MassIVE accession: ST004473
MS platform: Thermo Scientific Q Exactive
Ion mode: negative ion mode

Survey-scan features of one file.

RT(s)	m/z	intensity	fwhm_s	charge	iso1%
413	410.201	2.1e5	4	-	-
413	313.239	2.0e5	4	-	-
413	493.485	1.8e5	79	-	-
413	568.996	1.8e5	72	-	-
413	545.490	1.7e5	15	-	-
413	576.287	1.7e5	4	-	-
413	192.067	1.7e5	7	-	-
413	524.300	1.4e6	6	1	28
413	106.923	1.4e6	112	-	-
413	464.987	1.1e6	110	-	-
413	407.990	9.8e5	107	-	-
413	178.051	8.9e5	5	-	-
413	411.984	6.7e5	105	-	-
413	496.269	5.3e5	5	1	29
413	110.917	4.6e5	100	-	-
413	100.004	4.4e5	8	-	-
413	434.491	4.0e5	64	-	-
413	299.223	3.9e5	5	-	-
413	275.481	3.9e5	64	-	-
413	438.485	3.9e5	72	-	-
413	516.991	3.5e5	92	-	-
413	300.985	2.9e5	70	-	-
413	811.533	2.8e5	6	-	-
413	482.654	2.6e5	6	-	-
413	437.268	1.9e5	7	-	-
413	605.325	1.7e5	3	-	-
413	409.987	1.4e6	91	-	-
413	299.986	9.3e5	121	-	-
413	380.489	3.3e5	63	-	-
413	305.161	2.5e5	5	-	-
414	285.208	8.2e5	6	1	21
414	216.981	2.8e5	10	-	-
414	291.210	2.1e5	33	-	-
414	259.119	2.0e5	20	-	-
414	246.983	1.1e6	123	-	-
414	305.977	6.8e5	122	-	-
414	315.218	2.5e5	6	-	-
414	271.119	1.7e5	14	-	-
414	245.103	2.4e5	11	-	-
414	596.496	2.2e5	36	-	-
414	172.098	2.1e5	7	-	-
414	127.017	1.9e5	3	-	-
414	413.981	1.9e5	77	-	-
414	273.098	1.8e5	19	-	-
414	158.082	5.9e5	10	-	-
414	301.202	2.7e5	15	-	-
414	251.069	2.5e5	7	-	-
414	405.993	2.3e5	83	-	-
414	458.996	2.1e5	72	-	-
415	215.093	9.3e5	10	1	12
415	243.088	3.0e5	19	-	-
415	259.082	2.4e5	16	-	-
415	285.126	2.0e5	9	-	-
415	287.114	1.8e5	17	-	-
415	108.029	5.5e5	10	-	-
415	498.263	4.8e5	8	1	31
415	319.241	3.8e5	8	-	-
415	144.075	2.0e5	8	-	-
415	103.004	1.8e5	11	-	-
415	128.035	1.4e6	64	1	8
415	231.088	5.9e5	15	-	-
415	241.108	2.7e5	16	-	-
415	171.066	2.5e5	22	-	-
415	165.032	2.4e5	6	-	-
415	159.086	2.3e5	16	-	-
415	124.991	2.0e5	9	-	-
415	231.992	1.7e5	6	-	-
416	123.048	9.3e5	13	-	-
416	201.077	4.9e5	15	-	-
416	213.077	2.7e5	15	-	-
416	111.045	1.9e5	14	-	-
416	597.495	1.9e5	88	-	-
416	102.020	1.7e5	43	-	-
416	71.014	8.0e5	16	-	-
416	223.038	3.2e5	8	-	-
417	208.065	7.8e5	8	1	9
417	159.066	5.7e5	23	-	-
417	217.108	2.4e5	28	-	-
417	94.991	1.8e5	12	-	-
417	144.030	5.3e5	13	-	-
417	130.059	2.8e5	7	-	-
417	157.051	2.7e5	17	-	-
417	502.274	2.0e5	10	-	-
417	97.066	2.0e5	13	-	-
417	203.093	1.8e5	20	-	-
417	100.040	1.7e5	13	-	-
417	199.061	1.7e5	17	-	-
418	131.035	6.9e5	14	-	-
418	88.004	5.0e5	23	-	-
418	137.036	3.9e5	10	-	-
418	117.056	3.5e5	12	-	-
418	187.098	3.5e5	29	-	-
418	125.061	1.8e5	13	-	-
419	77.015	3.3e5	16	-	-
419	200.932	2.0e5	9	-	-
419	87.009	1.3e6	48	-	-
419	108.902	2.5e5	11	-	-
419	312.909	1.8e5	7	-	-
419	330.919	3.7e5	10	1	26
419	132.954	3.4e5	190	-	-
419	144.067	2.6e5	14	-	-
419	185.082	2.6e5	20	-	-
419	161.046	2.1e5	21	-	-
419	96.922	7.5e5	12	-	-
419	146.867	6.1e5	7	-	-
419	144.870	5.9e5	8	-	-
419	127.040	5.8e5	19	-	-
419	99.009	4.4e5	7	-	-
419	173.082	2.7e5	18	-	-
419	148.864	1.9e5	7	-	-
420	271.192	2.0e5	13	-	-
420	110.899	1.8e5	26	-	-
420	130.957	8.6e5	189	-	-
420	203.056	2.1e5	18	-	-
420	220.971	1.7e5	11	-	-
420	208.935	9.0e5	5	-	-
420	210.932	4.0e5	5	-	-
421	464.302	1.4e6	8	1	27
421	227.093	3.2e5	15	-	-
421	162.843	1.4e6	14	-	-
421	204.043	6.6e5	11	-	-
421	106.041	3.4e5	2	-	-
421	206.040	2.4e5	8	-	-
421	164.840	1.3e6	7	-	-
421	192.959	4.3e5	29	-	-
421	92.035	4.1e5	28	-	-
421	168.832	2.4e5	7	-	-
421	252.942	2.3e5	10	-	-
421	295.059	2.3e5	9	-	-
422	118.970	6.1e5	25	-	-
422	166.835	5.5e5	6	-	-
422	150.056	4.7e5	18	-	-
422	93.035	2.3e5	105	-	-
422	105.038	2.3e5	44	-	-
422	167.066	1.9e5	46	-	-
422	256.119	2.1e5	7	-	-
422	98.025	6.5e5	13	-	-
422	128.999	2.0e5	12	-	-
422	150.887	1.9e5	12	-	-
423	152.884	1.9e5	13	-	-
423	131.071	1.7e5	65	-	-
423	317.162	1.1e6	6	1	18
424	94.965	4.4e5	24	-	-
424	268.909	2.6e5	6	-	-
424	322.078	2.6e5	7	-	-
424	189.077	2.3e5	14	-	-
424	276.978	2.2e5	8	-	-
424	96.962	1.8e5	14	-	-
424	119.947	7.9e5	48	-	-
424	136.863	6.3e5	55	-	-
424	272.035	5.1e5	7	-	-
424	240.099	3.9e5	7	-	-
424	260.044	2.9e5	6	-	-
424	257.103	2.6e5	20	-	-
424	134.865	1.4e6	54	-	-
424	258.055	1.4e6	11	-	-
424	224.068	1.4e6	8	1	11
424	261.055	5.4e5	9	-	-
424	247.082	4.8e5	15	-	-
424	173.009	4.3e5	18	-	-
424	217.072	3.5e5	17	-	-
424	276.076	2.6e5	6	-	-
424	223.025	2.5e5	6	-	-
424	180.078	1.9e5	8	-	-
424	257.140	1.7e5	14	-	-
425	136.892	1.0e6	26	-	-
425	226.013	8.0e5	18	1	16
425	187.061	6.8e5	18	-	-
425	256.040	5.5e5	8	-	-
425	229.072	3.8e5	20	-	-
425	122.061	3.5e5	8	-	-
425	191.020	3.2e5	11	-	-
425	90.019	3.0e5	29	-	-
425	287.964	2.3e5	7	-	-
425	112.988	2.2e5	18	-	-
425	299.187	2.1e5	12	-	-
425	175.001	2.1e5	10	-	-
425	184.927	1.9e5	7	-	-
425	97.029	9.8e5	8	-	-
425	215.056	5.9e5	10	1	12
425	135.895	3.8e5	17	-	-
425	171.103	3.4e5	71	-	-
425	218.034	3.1e5	13	-	-
425	250.049	2.0e5	7	-	-
425	175.061	1.9e5	13	-	-
425	192.030	1.8e5	10	-	-
425	191.858	1.7e5	9	-	-
425	98.967	1.5e6	25	-	-
425	221.035	1.2e6	13	-	-
425	254.080	6.6e5	9	-	-
425	234.048	5.3e5	12	-	-
425	173.004	5.1e5	18	-	-
425	195.007	3.4e5	6	-	-
425	327.993	3.2e5	6	-	-
425	111.009	3.1e5	22	-	-
425	175.025	2.5e5	12	-	-
425	253.032	2.3e5	22	-	-
425	236.046	1.8e5	12	-	-
426	294.032	1.0e6	9	-	-
426	169.834	8.0e5	15	-	-
